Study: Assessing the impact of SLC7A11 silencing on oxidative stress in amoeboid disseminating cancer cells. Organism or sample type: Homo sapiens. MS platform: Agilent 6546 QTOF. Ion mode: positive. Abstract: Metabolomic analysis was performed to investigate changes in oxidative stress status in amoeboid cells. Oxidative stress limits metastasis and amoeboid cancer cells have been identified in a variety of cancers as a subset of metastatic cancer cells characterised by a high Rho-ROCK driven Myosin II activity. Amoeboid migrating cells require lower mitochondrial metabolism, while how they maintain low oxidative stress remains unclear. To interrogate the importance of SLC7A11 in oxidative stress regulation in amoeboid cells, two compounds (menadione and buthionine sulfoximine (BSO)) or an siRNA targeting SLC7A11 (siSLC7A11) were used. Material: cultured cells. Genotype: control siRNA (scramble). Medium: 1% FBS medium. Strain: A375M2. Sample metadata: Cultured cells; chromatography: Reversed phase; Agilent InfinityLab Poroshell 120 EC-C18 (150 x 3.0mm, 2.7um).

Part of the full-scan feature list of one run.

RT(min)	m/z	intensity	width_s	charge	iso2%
7.67	121.050	7.7e3	23	-	-
7.67	127.072	6.7e3	24	-	-
7.67	146.972	6.7e3	9	-	-
7.69	298.869	1.5e4	59	-	-
7.69	169.097	1.1e4	15	-	-
7.69	278.906	7.1e3	47	-	-
7.69	228.923	5.4e3	31	-	-
7.69	100.963	5.3e3	23	-	-
7.70	117.931	1.3e4	25	-	-
7.70	258.881	1.0e4	18	-	-
7.70	304.886	8.3e3	23	-	-
7.70	102.943	7.9e3	38	-	-
7.70	240.170	5.8e3	5	-	-
7.70	233.891	5.6e3	21	-	-
7.72	239.966	1.2e4	53	-	-
7.72	136.931	9.0e3	38	-	-
7.72	118.927	7.0e3	61	-	-
7.74	109.943	9.0e3	42	-	-
7.74	626.773	5.9e3	8	-	-
7.74	397.206	5.3e3	7	-	-
7.75	140.950	1.2e4	41	-	-
7.75	218.054	7.2e3	6	-	-
7.77	302.891	8.1e3	63	-	-
7.77	264.898	5.4e3	16	-	-
7.77	186.112	5.4e3	11	-	-
7.79	374.904	1.5e4	47	-	-
7.80	180.930	1.9e4	63	-	-
7.80	252.864	6.9e3	56	-	-
7.80	155.081	6.3e3	10	-	-
7.82	214.927	1.7e4	40	-	-
7.82	477.008	8.9e3	9	-	-
7.84	176.980	7.5e3	38	-	-
7.84	198.073	7.5e3	9	-	-
7.85	325.186	9.2e3	9	1	-
7.85	118.947	6.7e3	37	-	-
7.87	279.065	6.3e3	9	-	-
7.89	167.081	1.7e4	9	-	-
7.89	285.081	1.6e4	10	1	-
7.89	455.027	1.5e4	10	1	-
7.89	503.210	1.1e4	4	1	-
7.89	279.072	7.0e3	5	-	-
7.89	153.102	6.5e3	9	-	-
7.89	109.004	5.8e3	9	-	-
7.89	630.989	5.8e3	10	-	-
7.89	325.069	5.3e3	8	-	-
7.91	142.086	2.4e4	9	-	-
7.91	196.125	1.5e4	10	-	-
7.91	169.133	1.5e4	9	1	-
7.91	428.842	6.9e3	15	-	-
7.91	444.143	5.6e3	5	-	-
7.91	266.112	5.4e3	11	-	-
7.92	165.030	1.7e4	9	-	-
7.92	485.357	1.1e4	6	-	-
7.92	369.111	7.5e3	8	-	-
7.92	555.959	7.3e3	9	-	-
7.92	148.075	7.1e3	10	-	-
7.92	385.999	6.8e3	9	1	-
7.92	106.065	5.4e3	9	-	-
7.92	122.068	5.3e3	9	-	-
7.94	588.823	1.0e4	13	-	-
7.94	313.222	9.3e3	5	-	-
7.94	364.019	9.3e3	10	-	-
7.94	577.938	7.5e3	9	-	-
7.94	144.065	5.4e3	9	-	-
7.96	401.977	2.0e4	9	-	-
7.96	468.281	1.6e4	5	-	-
7.96	104.064	1.2e4	9	-	-
7.96	126.936	1.0e4	46	-	-
7.96	101.038	8.1e3	10	-	-
7.96	577.941	7.9e3	9	-	-
7.96	610.806	7.8e3	32	-	-
7.96	465.164	7.1e3	8	-	-
7.96	423.959	6.9e3	9	-	-
7.96	342.049	6.1e3	10	-	-
7.96	471.204	6.0e3	6	-	-
7.96	599.921	5.3e3	10	-	-
7.97	578.364	1.7e4	7	1	-
7.97	331.164	9.5e3	8	-	-
7.97	417.943	9.4e3	9	-	-
7.97	234.060	7.8e3	8	-	-
7.97	245.185	5.8e3	9	-	-
7.99	210.049	2.4e4	9	1	-
7.99	204.033	1.4e4	7	-	-
7.99	117.057	8.1e3	10	-	-
7.99	261.090	7.9e3	10	-	-
7.99	366.008	6.1e3	9	-	-
7.99	250.038	5.2e3	9	-	-
8.01	423.143	1.0e4	3	-	-
8.01	104.049	8.9e3	10	-	-
8.02	124.075	2.2e4	8	-	-
8.02	609.991	2.0e4	8	1	-
8.02	483.191	1.4e4	7	-	-
8.02	631.972	1.3e4	7	-	-
8.02	295.126	9.2e3	6	-	-
8.02	116.034	7.7e3	8	-	-
8.02	647.937	7.6e3	7	-	-
8.02	160.096	6.6e3	8	-	-
8.04	477.174	2.5e4	8	-	-
8.04	224.088	1.3e4	9	-	-
8.04	343.986	1.2e4	9	-	-
8.04	256.154	9.9e3	9	-	-
8.04	653.136	9.6e3	6	1	-
8.04	675.117	8.4e3	6	1	-
8.04	264.092	7.3e3	7	-	-
8.04	675.936	6.2e3	6	-	-
8.04	150.022	6.0e3	7	-	-
8.04	669.917	5.3e3	7	-	-
8.06	128.001	1.8e4	8	-	-
8.06	477.991	9.1e3	7	-	-
8.06	653.953	9.1e3	7	-	-
8.06	357.975	9.0e3	12	-	-
8.06	462.024	8.8e3	6	-	-
8.06	341.911	6.8e3	6	-	-
8.06	418.062	6.5e3	7	-	-
8.07	471.975	1.4e4	7	-	-
8.07	440.042	1.4e4	7	-	-
8.07	242.084	1.2e4	8	-	-
8.07	231.083	7.6e3	5	-	-
8.07	420.040	6.6e3	7	-	-
8.07	616.002	5.7e3	6	-	-
8.07	137.986	5.6e3	6	-	-
8.09	204.039	1.8e4	6	-	-
8.09	211.143	1.6e4	5	-	-
8.09	490.158	1.2e4	5	-	-
8.09	418.051	1.1e4	7	-	-
8.09	185.099	8.1e3	9	-	-
8.09	465.127	6.6e3	6	-	-
8.09	254.186	6.3e3	5	-	-
8.09	478.177	6.2e3	6	-	-
8.11	477.101	1.7e4	4	-	-
8.11	653.062	1.4e4	3	-	-
8.11	669.028	1.3e4	4	-	-
8.11	136.075	9.6e3	6	-	-
8.11	196.096	5.7e3	4	-	-
8.12	909.227	8.4e3	18	1	-
8.12	277.095	5.7e3	9	-	-
8.14	326.077	8.6e3	18	-	-
8.14	112.021	6.0e3	15	-	-
8.14	433.615	5.4e3	15	-	-
8.14	890.258	5.4e3	5	-	-
8.16	199.070	1.3e4	15	-	-
8.16	269.056	9.9e3	13	-	-
8.16	295.074	9.0e3	15	-	-
8.16	102.091	8.2e3	7	-	-
8.16	1601.939	8.2e3	5	-	-
8.16	1300.419	6.3e3	10	-	-
8.16	102.054	5.8e3	16	-	-
8.16	314.088	5.3e3	15	-	-
8.17	114.000	9.1e3	15	-	-
8.17	108.044	8.3e3	17	-	-
8.17	259.037	8.0e3	10	-	-
8.17	905.228	7.8e3	10	-	-
8.17	269.074	7.6e3	15	-	-
8.17	1308.886	7.3e3	14	-	-
8.17	145.060	6.4e3	15	-	-
8.17	433.956	5.7e3	14	-	-
8.17	114.037	5.5e3	14	-	-
8.17	1397.861	5.5e3	13	-	-
8.19	302.195	1.1e4	7	-	-
8.19	213.535	8.8e3	20	-	-
8.19	1217.192	7.0e3	16	-	-
8.19	434.077	6.5e3	14	3	-
8.19	1497.331	6.0e3	15	1	-
8.19	342.042	6.0e3	18	-	-
8.19	577.178	5.2e3	14	-	-
8.21	153.065	1.2e4	15	-	-
8.21	537.184	1.2e4	14	1	-
8.21	433.535	9.4e3	15	2	-
8.21	438.092	9.4e3	18	-	-
8.21	561.194	9.1e3	14	-	-
8.21	1495.338	8.3e3	17	-	-
8.21	473.087	7.8e3	18	-	-
8.21	433.564	7.7e3	14	-	-
8.21	601.332	6.7e3	11	-	-
8.21	1065.215	6.3e3	11	-	-
8.21	433.606	5.9e3	14	-	-
8.21	398.098	5.8e3	18	-	-
8.21	471.203	5.5e3	7	-	-
8.22	313.084	2.2e4	16	-	-
8.22	904.216	2.0e4	17	1	21
8.22	202.081	1.3e4	11	-	-
8.22	433.485	1.3e4	14	3	-
8.22	295.128	1.3e4	8	-	-
8.22	433.436	1.1e4	15	3	-
8.22	1385.376	9.7e3	14	2	-
8.22	100.075	9.0e3	25	-	-
8.22	433.509	8.7e3	15	3	-
8.22	114.008	7.6e3	15	-	-
8.22	107.060	7.4e3	16	-	-
8.22	434.011	6.5e3	9	-	-
8.22	477.317	6.0e3	4	-	-
8.22	1316.359	5.8e3	14	1	-
8.22	433.754	5.4e3	11	-	-
8.22	433.694	5.3e3	14	-	-
8.24	376.116	2.7e4	15	1	-
8.24	181.060	9.5e3	15	-	-
8.24	1320.376	9.3e3	15	1	-
8.24	433.629	6.2e3	14	-	-
8.24	1404.853	6.2e3	14	1	-
8.24	213.068	6.0e3	15	-	-
